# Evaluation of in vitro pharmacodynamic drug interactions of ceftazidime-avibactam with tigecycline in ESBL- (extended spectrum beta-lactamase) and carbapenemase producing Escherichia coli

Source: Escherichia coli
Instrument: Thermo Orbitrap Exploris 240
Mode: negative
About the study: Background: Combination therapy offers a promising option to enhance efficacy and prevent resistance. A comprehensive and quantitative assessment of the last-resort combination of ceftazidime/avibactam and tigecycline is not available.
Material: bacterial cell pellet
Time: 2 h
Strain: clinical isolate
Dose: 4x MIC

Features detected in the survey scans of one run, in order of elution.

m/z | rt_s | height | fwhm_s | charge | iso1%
61.0181 | 1129 | 2.3e6 | 4 | - | -
155.0019 | 1129 | 9.3e5 | 6 | - | -
116.9286 | 1129 | 8.3e5 | 31 | - | -
171.8320 | 1129 | 1.7e5 | 12 | - | -
239.1052 | 1129 | 4.5e4 | 5 | - | -
131.0364 | 1130 | 1.8e5 | 3 | - | -
90.0098 | 1130 | 1.3e5 | 3 | - | -
184.0631 | 1130 | 4.8e4 | 6 | - | -
194.9739 | 1130 | 5.2e4 | 6 | - | -
61.0205 | 1131 | 9.6e4 | 4 | - | -
61.0181 | 1133 | 2.2e6 | 12 | - | -
65.0146 | 1135 | 2.2e6 | 3 | - | -
83.0251 | 1135 | 1.9e6 | 6 | - | -
155.0019 | 1135 | 9.0e5 | 7 | - | -
91.0302 | 1135 | 8.1e5 | 3 | 1 | 5
109.0408 | 1135 | 6.7e5 | 3 | 1 | 6
107.0364 | 1135 | 5.5e5 | 3 | - | -
145.0522 | 1135 | 5.0e5 | 2 | - | -
132.0569 | 1135 | 4.5e5 | 3 | 1 | 6
124.0518 | 1135 | 4.2e5 | 3 | - | -
130.0412 | 1135 | 3.9e5 | 3 | - | -
92.0255 | 1135 | 3.7e5 | 6 | - | -
131.0365 | 1135 | 3.0e5 | 2 | - | -
120.0569 | 1135 | 2.9e5 | 3 | - | -
118.0412 | 1135 | 2.8e5 | 3 | - | -
171.0678 | 1135 | 2.7e5 | 3 | - | -
82.0299 | 1135 | 2.2e5 | 5 | - | -
159.0678 | 1135 | 2.1e5 | 3 | - | -
133.0522 | 1135 | 2.0e5 | 3 | - | -
148.0518 | 1135 | 2.0e5 | 3 | - | -
105.0459 | 1135 | 1.8e5 | 3 | - | -
95.0252 | 1135 | 1.8e5 | 3 | - | -
136.0518 | 1135 | 1.7e5 | 6 | - | -
116.0256 | 1135 | 1.7e5 | 4 | - | -
122.0361 | 1135 | 1.6e5 | 3 | - | -
134.0361 | 1135 | 1.6e5 | 4 | - | -
123.0565 | 1135 | 1.5e5 | 3 | - | -
150.0675 | 1135 | 1.5e5 | 3 | - | -
147.0678 | 1135 | 1.5e5 | 3 | - | -
144.0569 | 1135 | 1.4e5 | 3 | - | -
110.0361 | 1135 | 1.4e5 | 5 | - | -
138.0675 | 1135 | 1.4e5 | 3 | - | -
104.0256 | 1135 | 1.3e5 | 3 | - | -
198.0787 | 1135 | 1.3e5 | 3 | - | -
108.0204 | 1135 | 1.2e5 | 3 | - | -
107.0252 | 1135 | 1.2e5 | 6 | - | -
121.0521 | 1135 | 1.1e5 | 3 | - | -
173.0835 | 1135 | 9.4e4 | 4 | - | -
134.0725 | 1135 | 9.3e4 | 3 | - | -
162.0675 | 1135 | 8.8e4 | 3 | - | -
117.0208 | 1135 | 8.2e4 | 3 | - | -
161.0835 | 1135 | 7.8e4 | 4 | - | -
96.0568 | 1135 | 7.8e4 | 5 | - | -
185.0835 | 1135 | 7.5e4 | 4 | - | -
108.0569 | 1135 | 7.4e4 | 3 | - | -
149.0470 | 1135 | 7.4e4 | 5 | - | -
81.0459 | 1135 | 7.2e4 | 7 | - | -
146.0725 | 1135 | 7.1e4 | 7 | - | -
135.0201 | 1135 | 6.1e4 | 6 | - | -
89.0146 | 1135 | 5.7e4 | 3 | - | -
158.0473 | 1135 | 5.2e4 | 4 | - | -
142.0412 | 1135 | 5.1e4 | 6 | - | -
146.0362 | 1135 | 4.7e4 | 6 | - | -
143.0365 | 1135 | 4.6e4 | 8 | - | -
748.5207 | 1135 | 4.8e4 | 51 | - | -
61.0182 | 1136 | 2.1e6 | 4 | - | -
136.8633 | 1136 | 5.2e4 | 6 | - | -
68.0142 | 1137 | 4.5e5 | 6 | - | -
66.0098 | 1137 | 3.6e5 | 2 | - | -
90.0098 | 1137 | 2.3e5 | 2 | - | -
65.9986 | 1137 | 2.3e5 | 6 | - | -
97.0408 | 1137 | 1.9e5 | 6 | - | -
67.0302 | 1137 | 1.9e5 | 6 | - | -
93.0095 | 1137 | 1.1e5 | 2 | - | -
121.0409 | 1137 | 1.1e5 | 2 | - | -
69.0095 | 1137 | 1.0e5 | 4 | - | -
66.0179 | 1137 | 7.5e4 | 6 | - | -
79.0302 | 1137 | 7.2e4 | 6 | - | -
137.0358 | 1137 | 6.4e4 | 6 | - | -
94.0048 | 1137 | 6.0e4 | 4 | - | -
125.0358 | 1137 | 5.4e4 | 7 | - | -
84.0285 | 1137 | 5.3e4 | 7 | - | -
115.0514 | 1137 | 5.2e4 | 4 | - | -
171.8320 | 1137 | 1.4e5 | 11 | - | -
99.0201 | 1137 | 6.1e4 | 4 | - | -
666.4550 | 1137 | 5.6e4 | 8 | - | -
75.0088 | 1137 | 5.0e4 | 6 | - | -
141.0171 | 1139 | 5.1e5 | 7 | - | -
119.0171 | 1139 | 3.1e5 | 59 | - | -
155.0019 | 1140 | 8.9e5 | 5 | - | -
90.0098 | 1140 | 1.7e5 | 2 | - | -
136.8633 | 1142 | 5.2e4 | 6 | - | -
171.8318 | 1143 | 1.3e5 | 3 | - | -
61.0181 | 1144 | 2.2e6 | 5 | - | -
666.9568 | 1144 | 4.7e4 | 11 | - | -
171.0678 | 1145 | 2.5e5 | 3 | - | -
198.0786 | 1145 | 1.5e5 | 3 | - | -
213.0896 | 1145 | 9.5e4 | 4 | - | -
173.0834 | 1145 | 9.2e4 | 3 | - | -
210.0786 | 1145 | 8.3e4 | 4 | - | -
185.0835 | 1145 | 7.7e4 | 4 | - | -
214.0736 | 1145 | 5.7e4 | 5 | - | -
136.8633 | 1145 | 5.3e4 | 4 | - | -
243.1001 | 1145 | 4.8e4 | 6 | - | -
174.0786 | 1145 | 4.7e4 | 12 | - | -
728.5231 | 1146 | 8.8e4 | 61 | - | -
155.0019 | 1149 | 8.7e5 | 3 | - | -
171.0678 | 1149 | 4.0e5 | 3 | - | -
107.0364 | 1149 | 3.8e5 | 4 | - | -
145.0521 | 1149 | 3.0e5 | 3 | - | -
157.0521 | 1149 | 2.7e5 | 3 | - | -
124.0517 | 1149 | 2.7e5 | 4 | - | -
130.0412 | 1149 | 2.4e5 | 3 | - | -
186.0787 | 1149 | 2.4e5 | 3 | - | -
163.0627 | 1149 | 2.4e5 | 3 | - | -
159.0678 | 1149 | 2.1e5 | 3 | - | -
118.0412 | 1149 | 1.8e5 | 4 | - | -
131.0364 | 1149 | 1.8e5 | 3 | - | -
198.0786 | 1149 | 1.8e5 | 3 | - | -
90.0098 | 1149 | 1.6e5 | 2 | - | -
172.0630 | 1149 | 1.6e5 | 4 | - | -
66.0098 | 1149 | 1.5e5 | 3 | - | -
189.0783 | 1149 | 1.4e5 | 2 | - | -
173.0834 | 1149 | 1.4e5 | 3 | - | -
213.0895 | 1149 | 1.4e5 | 3 | - | -
175.0627 | 1149 | 1.3e5 | 3 | - | -
136.0518 | 1149 | 1.3e5 | 4 | - | -
225.0895 | 1149 | 1.2e5 | 3 | - | -
200.0943 | 1149 | 1.1e5 | 2 | - | -
138.0674 | 1149 | 1.0e5 | 3 | - | -
116.0255 | 1149 | 1.0e5 | 2 | - | -
144.0568 | 1149 | 1.0e5 | 3 | - | -
184.0630 | 1149 | 1.0e5 | 3 | - | -
183.0677 | 1149 | 9.9e4 | 4 | - | -
150.0674 | 1149 | 9.2e4 | 4 | - | -
185.0835 | 1149 | 9.1e4 | 2 | - | -
216.0892 | 1149 | 8.9e4 | 6 | - | -
212.0943 | 1149 | 8.8e4 | 5 | - | -
108.0204 | 1149 | 8.7e4 | 3 | - | -
177.0783 | 1149 | 8.4e4 | 4 | - | -
190.0736 | 1149 | 8.4e4 | 3 | - | -
187.0627 | 1149 | 8.4e4 | 4 | - | -
161.0471 | 1149 | 7.8e4 | 3 | - | -
202.0736 | 1149 | 7.5e4 | 6 | - | -
79.0302 | 1149 | 7.4e4 | 3 | - | -
228.0892 | 1149 | 7.2e4 | 5 | - | -
196.0630 | 1149 | 6.4e4 | 8 | - | -
211.0738 | 1149 | 6.0e4 | 7 | - | -
158.0725 | 1149 | 5.7e4 | 12 | - | -
224.0943 | 1149 | 4.7e4 | 2 | - | -
109.0408 | 1149 | 4.5e5 | 4 | - | -
107.0445 | 1149 | 2.4e5 | 3 | - | -
134.0725 | 1149 | 7.3e4 | 3 | - | -
161.0834 | 1149 | 6.7e4 | 4 | - | -
729.5261 | 1151 | 4.9e4 | 31 | - | -
61.0182 | 1152 | 2.1e6 | 4 | - | -
136.8633 | 1152 | 4.7e4 | 9 | - | -
66.0098 | 1152 | 2.1e5 | 3 | - | -
141.0170 | 1153 | 4.7e5 | 2 | - | -
83.0251 | 1154 | 1.1e6 | 4 | - | -
109.0408 | 1154 | 6.1e5 | 2 | - | -
107.0364 | 1154 | 4.2e5 | 2 | - | -
124.0517 | 1154 | 3.2e5 | 2 | - | -
133.0521 | 1154 | 1.9e5 | 2 | - | -
134.0361 | 1154 | 1.3e5 | 2 | - | -
150.0674 | 1154 | 1.2e5 | 2 | - | -
136.0517 | 1154 | 1.1e5 | 2 | - | -
138.0674 | 1154 | 1.0e5 | 2 | - | -
96.0568 | 1154 | 8.2e4 | 4 | - | -
134.0725 | 1154 | 7.3e4 | 3 | - | -
149.0470 | 1154 | 5.9e4 | 7 | - | -
91.0302 | 1154 | 5.0e5 | 3 | - | -
145.0521 | 1154 | 3.6e5 | 2 | - | -
132.0568 | 1154 | 3.0e5 | 2 | - | -
130.0412 | 1154 | 2.5e5 | 2 | - | -
157.0521 | 1154 | 2.4e5 | 2 | - | -
120.0568 | 1154 | 2.3e5 | 3 | - | -
118.0412 | 1154 | 2.3e5 | 2 | - | -
131.0364 | 1154 | 1.7e5 | 2 | - | -
148.0517 | 1154 | 1.4e5 | 2 | - | -
123.0565 | 1154 | 1.4e5 | 3 | - | -
105.0459 | 1154 | 1.4e5 | 4 | - | -
147.0677 | 1154 | 1.2e5 | 3 | - | -
173.0834 | 1154 | 1.1e5 | 2 | - | -
121.0521 | 1154 | 1.1e5 | 2 | - | -
144.0568 | 1154 | 1.1e5 | 2 | - | -
116.0255 | 1154 | 9.9e4 | 2 | - | -
107.0251 | 1154 | 9.1e4 | 3 | - | -
81.0458 | 1154 | 6.3e4 | 2 | - | -
155.0019 | 1155 | 9.0e5 | 7 | - | -
116.9286 | 1155 | 7.5e5 | 42 | - | -
695.9922 | 1155 | 5.0e4 | 47 | - | -
83.0251 | 1157 | 1.2e6 | 4 | - | -
659.4471 | 1157 | 6.3e4 | 35 | - | -
136.8633 | 1157 | 4.7e4 | 4 | - | -
61.0181 | 1158 | 2.1e6 | 6 | - | -
679.9644 | 1160 | 5.8e4 | 37 | - | -
61.0181 | 1160 | 2.1e6 | 5 | - | -
136.8632 | 1161 | 5.2e4 | 2 | - | -
169.0522 | 1162 | 5.8e4 | 8 | - | -
61.0183 | 1162 | 2.0e6 | 3 | - | -
66.0098 | 1162 | 1.8e5 | 4 | - | -
83.0251 | 1163 | 1.6e6 | 6 | - | -
91.0302 | 1163 | 7.7e5 | 2 | - | -
109.0408 | 1163 | 7.7e5 | 2 | 1 | 5
107.0364 | 1163 | 6.2e5 | 2 | - | -
145.0521 | 1163 | 5.9e5 | 2 | - | -
132.0569 | 1163 | 4.5e5 | 2 | - | -
124.0518 | 1163 | 4.4e5 | 2 | - | -
130.0412 | 1163 | 4.2e5 | 2 | - | -
92.0255 | 1163 | 4.2e5 | 2 | - | -
171.0678 | 1163 | 3.7e5 | 4 | - | -
157.0521 | 1163 | 3.6e5 | 4 | - | -
131.0364 | 1163 | 3.4e5 | 2 | - | -
118.0412 | 1163 | 2.9e5 | 2 | - | -
133.0521 | 1163 | 2.9e5 | 2 | - | -
120.0568 | 1163 | 2.7e5 | 4 | - | -
159.0678 | 1163 | 2.6e5 | 2 | - | -
186.0788 | 1163 | 2.4e5 | 4 | - | -
148.0518 | 1163 | 2.3e5 | 2 | - | -
105.0459 | 1163 | 2.1e5 | 2 | - | -
97.0408 | 1163 | 2.0e5 | 4 | - | -
90.0098 | 1163 | 2.0e5 | 2 | - | -
123.0565 | 1163 | 1.9e5 | 2 | - | -
67.0302 | 1163 | 1.9e5 | 6 | - | -
136.0518 | 1163 | 1.8e5 | 4 | - | -
116.0256 | 1163 | 1.8e5 | 2 | - | -
65.9986 | 1163 | 1.7e5 | 4 | - | -
147.0678 | 1163 | 1.7e5 | 2 | - | -
110.0361 | 1163 | 1.7e5 | 2 | - | -
198.0787 | 1163 | 1.6e5 | 4 | - | -
150.0674 | 1163 | 1.6e5 | 2 | - | -
134.0361 | 1163 | 1.6e5 | 4 | - | -
144.0569 | 1163 | 1.5e5 | 2 | - | -
122.0361 | 1163 | 1.5e5 | 4 | - | -
104.0255 | 1163 | 1.3e5 | 2 | - | -
138.0674 | 1163 | 1.3e5 | 4 | - | -
107.0252 | 1163 | 1.1e5 | 4 | - | -
134.0725 | 1163 | 1.1e5 | 2 | - | -
177.0783 | 1163 | 1.1e5 | 4 | - | -
79.0302 | 1163 | 9.5e4 | 6 | - | -
108.0568 | 1163 | 9.4e4 | 2 | - | -
146.0725 | 1163 | 9.3e4 | 5 | - | -
184.0631 | 1163 | 8.8e4 | 4 | - | -
196.0630 | 1163 | 8.3e4 | 6 | - | -
81.0459 | 1163 | 8.0e4 | 2 | - | -
69.0095 | 1163 | 7.8e4 | 6 | - | -
108.0204 | 1163 | 7.6e4 | 5 | - | -
158.0725 | 1163 | 6.1e4 | 4 | - | -
201.0784 | 1163 | 4.5e4 | 11 | - | -
155.0019 | 1163 | 9.2e5 | 10 | - | -
169.8337 | 1165 | 4.7e5 | 19 | - | -
94.9807 | 1165 | 4.3e5 | 76 | - | -
210.0787 | 1165 | 1.1e5 | 6 | - | -
65.0146 | 1167 | 1.9e6 | 4 | - | -
90.0098 | 1167 | 2.3e5 | 3 | - | -
145.0521 | 1168 | 3.9e5 | 3 | - | -
132.0569 | 1168 | 3.6e5 | 2 | - | -
130.0412 | 1168 | 2.8e5 | 3 | - | -
105.0459 | 1168 | 1.5e5 | 3 | - | -
116.0255 | 1168 | 1.3e5 | 3 | - | -
134.0725 | 1168 | 9.6e4 | 2 | - | -
141.0171 | 1168 | 5.1e5 | 18 | - | -
216.0892 | 1168 | 1.0e5 | 3 | - | -
185.0835 | 1168 | 1.0e5 | 4 | - | -
212.0943 | 1168 | 9.4e4 | 7 | - | -
200.0943 | 1168 | 8.6e4 | 7 | - | -
237.0896 | 1168 | 7.6e4 | 4 | - | -
251.1051 | 1168 | 6.0e4 | 7 | - | -
161.0471 | 1168 | 5.5e4 | 9 | - | -
188.0943 | 1168 | 5.4e4 | 4 | - | -
199.0739 | 1168 | 4.7e4 | 5 | - | -
61.0182 | 1169 | 2.2e6 | 3 | - | -
136.8633 | 1170 | 5.5e4 | 10 | - | -
204.0891 | 1170 | 4.7e4 | 9 | - | -
83.0251 | 1170 | 1.7e6 | 3 | - | -
155.0019 | 1170 | 8.5e5 | 4 | - | -
66.0098 | 1170 | 3.4e5 | 3 | - | -
67.0302 | 1170 | 3.1e5 | 3 | - | -
90.0098 | 1170 | 3.1e5 | 3 | - | -
131.0364 | 1170 | 2.6e5 | 5 | - | -
116.0255 | 1170 | 1.4e5 | 3 | - | -
108.0204 | 1170 | 1.2e5 | 3 | - | -
99.0201 | 1170 | 1.1e5 | 4 | - | -
69.0095 | 1170 | 1.0e5 | 3 | - | -
104.0255 | 1170 | 1.0e5 | 3 | - | -
117.0203 | 1170 | 9.2e4 | 4 | - | -
202.0736 | 1170 | 6.3e4 | 14 | - | -
61.0183 | 1175 | 2.0e6 | 2 | - | -
61.0181 | 1177 | 2.1e6 | 7 | - | -
145.0521 | 1177 | 3.0e5 | 2 | 1 | 9
131.0364 | 1177 | 1.7e5 | 6 | - | -
116.0255 | 1177 | 1.2e5 | 4 | - | -
137.0357 | 1177 | 5.9e4 | 9 | - | -
117.0208 | 1177 | 4.8e4 | 9 | - | -
136.8633 | 1179 | 6.7e4 | 8 | - | -
213.0895 | 1180 | 1.2e5 | 9 | - | -
210.0786 | 1180 | 1.0e5 | 7 | - | -
183.0678 | 1180 | 8.7e4 | 11 | - | -
211.0739 | 1180 | 5.7e4 | 8 | - | -
196.0630 | 1180 | 6.0e4 | 7 | - | -
90.0098 | 1181 | 1.6e5 | 6 | - | -
172.0630 | 1181 | 1.0e5 | 7 | - | -
65.0146 | 1182 | 2.1e6 | 4 | - | -
66.0098 | 1182 | 1.6e5 | 2 | - | -
108.0204 | 1182 | 1.0e5 | 4 | - | -
93.0095 | 1182 | 8.2e4 | 2 | - | -
84.0285 | 1182 | 5.5e4 | 4 | - | -
201.0783 | 1182 | 5.1e4 | 11 | - | -
61.0181 | 1182 | 2.1e6 | 6 | - | -
167.8368 | 1183 | 5.4e5 | 50 | - | -
155.0019 | 1185 | 9.3e5 | 26 | - | -
179.0383 | 1185 | 2.3e5 | 132 | - | -
61.0181 | 1185 | 2.1e6 | 5 | - | -
107.0364 | 1186 | 4.4e5 | 6 | - | -
145.0521 | 1186 | 3.8e5 | 6 | 1 | 10
132.0569 | 1186 | 3.3e5 | 6 | 1 | 10
130.0412 | 1186 | 2.5e5 | 6 | - | -
159.0679 | 1186 | 2.4e5 | 4 | - | -
131.0365 | 1186 | 1.8e5 | 6 | - | -
121.0521 | 1186 | 1.7e5 | 6 | - | -
148.0518 | 1186 | 1.6e5 | 6 | - | -
147.0678 | 1186 | 1.4e5 | 6 | - | -
144.0569 | 1186 | 1.1e5 | 6 | - | -
134.0725 | 1186 | 8.4e4 | 13 | - | -
96.0568 | 1186 | 8.3e4 | 17 | - | -
149.0471 | 1186 | 7.2e4 | 6 | - | -
136.8633 | 1186 | 5.7e4 | 4 | - | -
142.0412 | 1186 | 4.5e4 | 19 | - | -
66.0098 | 1188 | 1.8e5 | 5 | - | -
90.0098 | 1188 | 1.2e5 | 4 | - | -
210.0787 | 1188 | 9.9e4 | 8 | - | -
160.0518 | 1188 | 6.7e4 | 4 | - | -
65.0146 | 1189 | 1.8e6 | 4 | - | -
136.8634 | 1190 | 5.9e4 | 4 | - | -
61.0182 | 1191 | 2.1e6 | 4 | - | -
61.0181 | 1193 | 2.1e6 | 5 | - | -
65.0146 | 1193 | 1.4e6 | 7 | - | -
66.0098 | 1193 | 2.0e5 | 3 | - | -
167.8369 | 1195 | 6.1e5 | 10 | - | -
145.0521 | 1198 | 6.0e5 | 3 | - | -
132.0568 | 1198 | 4.9e5 | 3 | - | -
